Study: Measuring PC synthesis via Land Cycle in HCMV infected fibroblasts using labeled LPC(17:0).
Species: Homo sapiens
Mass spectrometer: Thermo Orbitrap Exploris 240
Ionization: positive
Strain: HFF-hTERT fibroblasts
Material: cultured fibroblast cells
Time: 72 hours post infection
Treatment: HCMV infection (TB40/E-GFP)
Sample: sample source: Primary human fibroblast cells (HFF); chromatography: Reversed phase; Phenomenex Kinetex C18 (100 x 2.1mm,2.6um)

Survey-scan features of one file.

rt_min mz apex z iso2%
5.17 369.240 2.4e5 1 -
5.17 600.520 2.3e5 1 -
5.17 678.471 1.8e5 1 19
5.17 455.457 1.7e5 - -
5.17 356.352 1.6e5 - -
5.17 386.399 1.5e5 - -
5.17 421.254 1.4e5 - -
5.17 572.488 1.3e5 1 -
5.17 402.248 1.2e5 - -
5.17 356.284 1.2e5 1 86
5.17 537.535 1.2e5 - -
5.17 271.263 9.4e4 - -
5.17 387.327 8.4e4 - -
5.17 459.405 8.3e4 - -
5.17 500.448 8.2e4 - -
5.17 560.335 8.1e4 - -
5.17 396.277 8.0e4 - -
5.18 614.535 1.1e6 1 11
5.18 770.667 9.2e5 1 15
5.18 379.263 8.6e5 1 -
5.18 535.397 6.6e5 1 -
5.18 686.573 6.6e5 1 13
5.18 423.269 3.7e5 1 -
5.18 432.405 3.5e5 1 -
5.18 691.529 3.4e5 1 -
5.18 709.540 2.9e5 1 21
5.18 769.671 2.1e5 - -
5.18 378.266 2.0e5 - -
5.18 685.577 2.0e5 - -
5.18 422.273 1.9e5 - -
5.18 393.278 1.8e5 - -
5.18 728.620 1.7e5 1 -
5.18 756.652 1.6e5 - -
5.18 421.310 1.6e5 - -
5.18 757.655 1.3e5 - -
5.18 717.527 1.2e5 1 -
5.18 452.394 1.2e5 - -
5.18 441.280 1.2e5 - -
5.18 546.354 1.2e5 1 -
5.18 626.484 1.0e5 - -
